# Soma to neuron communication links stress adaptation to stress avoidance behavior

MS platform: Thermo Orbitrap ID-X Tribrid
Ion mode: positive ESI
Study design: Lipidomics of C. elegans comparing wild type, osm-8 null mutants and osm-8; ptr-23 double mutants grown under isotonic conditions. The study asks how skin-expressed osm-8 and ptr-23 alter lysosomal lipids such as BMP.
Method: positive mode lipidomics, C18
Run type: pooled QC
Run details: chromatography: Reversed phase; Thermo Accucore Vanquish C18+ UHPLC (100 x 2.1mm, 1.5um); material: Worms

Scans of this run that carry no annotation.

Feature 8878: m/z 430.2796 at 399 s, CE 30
#mass,I (%)
51.4993,100
122.5540,95
139.4842,99
142.9242,91

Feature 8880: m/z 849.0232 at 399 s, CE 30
#mass,I (%)
146.9817,60
184.0733,4
487.2211,6
643.4707,5
665.4537,100
666.4573,50
789.4462,17
790.4505,9

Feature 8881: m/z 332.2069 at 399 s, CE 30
#mass,I (%)
50.4768,74
52.4517,82
74.1611,79
74.9052,73
99.7126,98
121.3275,84
169.0857,100

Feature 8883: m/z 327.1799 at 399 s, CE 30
#mass,I (%)
76.1533,100
140.2648,97

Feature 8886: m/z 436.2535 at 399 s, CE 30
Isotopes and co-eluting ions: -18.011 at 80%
#mass,I (%)
67.8224,59
123.4082,68
149.0238,100
162.0614,62
200.3880,59

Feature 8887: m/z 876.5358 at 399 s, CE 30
#mass,I (%)
110.0970,23
122.0541,30
123.1173,45
166.1593,81
202.1081,39
216.1231,99
217.1272,23
284.1855,28
285.1797,38
298.2036,29
306.3251,17
367.2611,52
390.1092,19
414.0645,17
467.3155,21
857.5475,39
858.0380,100
858.5532,46

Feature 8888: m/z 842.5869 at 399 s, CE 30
#mass,I (%)
184.0730,100
220.1018,4
367.7811,4
401.1894,4
444.9756,5

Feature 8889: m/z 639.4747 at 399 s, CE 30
#mass,I (%)
70.1088,77
74.0626,77
80.5304,100
86.0868,89
88.1923,90
94.6333,95
567.0366,95

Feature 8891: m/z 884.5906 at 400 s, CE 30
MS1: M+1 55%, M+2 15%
#mass,I (%)
184.0733,100
826.5381,4

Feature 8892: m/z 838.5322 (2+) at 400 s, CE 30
#mass,I (%)
184.0731,100
524.3101,5
665.4561,5
666.4579,5

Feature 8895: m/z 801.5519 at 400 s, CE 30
#mass,I (%)
184.0732,100
219.1741,36

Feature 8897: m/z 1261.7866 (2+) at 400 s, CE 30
#mass,I (%)
665.4531,100
666.4578,48
667.4592,6
789.4460,32
790.4462,18
848.5156,41
849.5164,22
1291.7052,4

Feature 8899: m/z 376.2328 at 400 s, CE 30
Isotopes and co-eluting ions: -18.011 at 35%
#mass,I (%)
55.1096,81
57.0076,79
100.7505,100
221.5955,73
243.4233,77

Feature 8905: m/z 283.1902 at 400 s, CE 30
#mass,I (%)
61.7897,81
80.7106,100
220.6371,87
229.1687,100

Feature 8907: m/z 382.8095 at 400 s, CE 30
#mass,I (%)
57.0699,58
69.0700,33
71.0857,47
81.0697,79
83.0855,71
85.1010,35
95.0854,100
97.1012,53
99.1031,28
109.1009,90
111.1166,60
137.1327,40
200.1346,28
202.9515,31
304.2575,32

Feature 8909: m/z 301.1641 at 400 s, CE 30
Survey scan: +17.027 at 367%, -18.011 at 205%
#mass,I (%)
64.9081,100
183.9388,98
203.3830,97

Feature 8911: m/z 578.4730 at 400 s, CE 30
#mass,I (%)
61.4492,91
66.6904,79
69.7361,81
97.5641,93
179.0454,100
321.9095,92
448.5206,79

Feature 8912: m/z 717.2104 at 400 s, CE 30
#mass,I (%)
102.0914,52
123.1162,56
166.1590,37
184.0734,100
185.9955,41
202.1071,60
284.1873,33
601.7377,33

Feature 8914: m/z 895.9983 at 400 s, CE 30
#mass,I (%)
181.2049,41
184.0727,100
524.3116,47

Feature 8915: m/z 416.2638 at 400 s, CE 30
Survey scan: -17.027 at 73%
#mass,I (%)
65.1428,81
68.4040,73
77.4784,75
88.1121,100
94.6314,81
119.0855,83
283.1891,71

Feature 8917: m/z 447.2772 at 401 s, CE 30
#mass,I (%)
188.1815,96
204.8115,100
294.8847,94
403.6899,89

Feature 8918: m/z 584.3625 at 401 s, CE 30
#mass,I (%)
84.0808,72
89.0596,68
120.0571,73
123.1171,100
133.0859,51
162.9977,32
166.1595,41
202.1078,64
216.1228,40
325.7207,27
485.2857,30

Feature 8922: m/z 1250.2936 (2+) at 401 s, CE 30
#mass,I (%)
173.7319,20
184.0733,100
225.3777,21
266.0410,19
267.3485,20
665.4591,23
2435.8662,25

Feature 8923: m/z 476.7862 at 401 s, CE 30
#mass,I (%)
58.3328,100
84.9123,95

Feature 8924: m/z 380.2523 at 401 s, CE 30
#mass,I (%)
83.1525,93
94.6284,93
147.2601,87
203.0110,100
349.5110,93
358.3390,94

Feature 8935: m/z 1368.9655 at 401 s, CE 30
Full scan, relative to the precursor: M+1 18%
#mass,I (%)
184.0725,100
185.0771,13
195.0142,9
644.5020,8
829.5391,10

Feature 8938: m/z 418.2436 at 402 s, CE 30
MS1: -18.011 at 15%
#mass,I (%)
52.9264,53
74.0965,59
74.9576,54
88.1115,100
97.0646,68
104.8817,49
133.8349,55

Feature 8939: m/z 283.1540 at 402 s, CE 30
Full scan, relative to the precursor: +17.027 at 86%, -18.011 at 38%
#mass,I (%)
57.6755,85
72.8741,90
88.4268,100
106.2439,85
148.8912,79
202.4419,81
216.3575,77
270.8077,86

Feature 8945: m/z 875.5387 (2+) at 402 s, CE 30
#mass,I (%)
166.1588,35
184.0740,7
202.1097,6
216.1235,21
284.1849,8
285.1815,8
298.2010,17
325.7214,5
367.2611,11
467.3144,10
485.2897,10
567.3682,5
581.3790,7
608.9075,6
609.4030,6
649.9489,10
674.9214,6
768.4642,9
771.4571,7
857.5496,75
858.0502,100
858.5490,40
1133.7145,9
1416.9113,7
1417.8757,6
1548.9611,17
1549.9514,13
1550.9282,10

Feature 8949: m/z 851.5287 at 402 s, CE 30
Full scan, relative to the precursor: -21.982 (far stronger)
#mass,I (%)
114.9945,5
129.8545,6
146.9819,18
184.0732,100
666.4581,9
667.4662,15
668.4595,26

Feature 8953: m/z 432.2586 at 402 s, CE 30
#mass,I (%)
59.0602,34
88.1121,100
121.9944,26
304.9529,28
341.1792,44
356.0077,26

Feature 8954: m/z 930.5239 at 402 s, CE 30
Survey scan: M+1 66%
#mass,I (%)
146.9821,20
184.0736,18
205.1004,13
270.2369,13
487.2179,13
665.4532,100
714.5013,18
789.4504,31
848.5115,17

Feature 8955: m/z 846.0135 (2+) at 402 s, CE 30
#mass,I (%)
184.0731,100
185.0773,5
524.3177,8
662.4873,13
663.4993,12
808.1057,4

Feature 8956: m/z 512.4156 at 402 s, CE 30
#mass,I (%)
89.0594,100
114.9620,37
133.0853,83
327.1993,43
370.3334,68

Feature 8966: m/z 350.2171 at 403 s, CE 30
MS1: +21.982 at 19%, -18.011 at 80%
#mass,I (%)
110.8368,100
135.8679,90
149.1575,100

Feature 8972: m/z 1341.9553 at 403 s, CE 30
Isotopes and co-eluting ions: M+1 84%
#mass,I (%)
184.0734,100
246.1648,12
281.2895,10
379.9366,10
723.6682,12
752.8260,11
1196.1661,11

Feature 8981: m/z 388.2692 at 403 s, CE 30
#mass,I (%)
88.1122,100
219.8719,27
232.1603,35
370.1391,32

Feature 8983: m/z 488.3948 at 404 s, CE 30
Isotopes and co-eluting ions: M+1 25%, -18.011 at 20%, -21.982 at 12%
#mass,I (%)
59.0607,64
88.1118,100
109.9835,57

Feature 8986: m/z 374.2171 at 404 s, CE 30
#mass,I (%)
61.5615,41
75.3781,42
88.1118,100
260.3126,41
347.7882,47

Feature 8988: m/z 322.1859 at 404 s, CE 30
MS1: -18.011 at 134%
#mass,I (%)
56.9788,85
88.1568,100
89.5180,85
97.9967,85
107.5183,78
111.7250,82

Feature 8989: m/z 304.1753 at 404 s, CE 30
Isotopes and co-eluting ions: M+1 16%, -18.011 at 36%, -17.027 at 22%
#mass,I (%)
57.4248,85
132.4022,88
136.9761,97
137.8222,83
278.3512,100

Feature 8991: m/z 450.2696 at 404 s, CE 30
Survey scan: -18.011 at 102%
#mass,I (%)
50.0583,57
59.0607,70
88.1122,100
89.9140,52

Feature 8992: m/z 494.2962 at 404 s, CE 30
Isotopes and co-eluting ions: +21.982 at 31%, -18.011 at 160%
#mass,I (%)
59.2292,91
62.6474,87
69.8202,90
93.7510,100
110.8550,91
127.0090,80
218.3657,92
399.5064,92
482.3771,85

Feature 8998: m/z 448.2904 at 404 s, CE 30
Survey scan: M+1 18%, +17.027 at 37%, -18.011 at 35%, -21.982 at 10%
#mass,I (%)
64.0622,22
88.1118,100
144.1423,24
280.9592,27

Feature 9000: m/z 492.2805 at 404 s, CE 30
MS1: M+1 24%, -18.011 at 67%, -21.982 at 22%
#mass,I (%)
88.1123,80
102.1275,100
148.0699,57
153.8320,61
270.2419,88
433.2394,64

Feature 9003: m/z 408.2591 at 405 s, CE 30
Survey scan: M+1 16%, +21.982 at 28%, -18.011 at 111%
#mass,I (%)
77.2293,74
101.0596,82
169.1904,80
196.3317,100
318.7100,75
361.4637,77

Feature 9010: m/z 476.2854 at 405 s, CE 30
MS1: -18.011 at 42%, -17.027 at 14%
#mass,I (%)
59.0604,100
270.8557,82
343.1371,90
374.7050,93

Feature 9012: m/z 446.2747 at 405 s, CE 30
#mass,I (%)
60.1499,41
88.1119,100
103.7623,44
140.4567,44
165.0912,53

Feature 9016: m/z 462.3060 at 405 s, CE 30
#mass,I (%)
58.0466,81
88.1118,100
132.1121,76
154.9702,70
169.0275,99
398.3806,80
406.7743,76

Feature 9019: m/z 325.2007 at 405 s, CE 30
#mass,I (%)
57.2290,79
121.1014,100
143.7087,79
156.7169,79

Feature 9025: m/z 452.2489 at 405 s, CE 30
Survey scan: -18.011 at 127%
#mass,I (%)
64.4566,78
71.2378,71
139.0739,79
163.4985,100
239.1488,97
316.4766,99
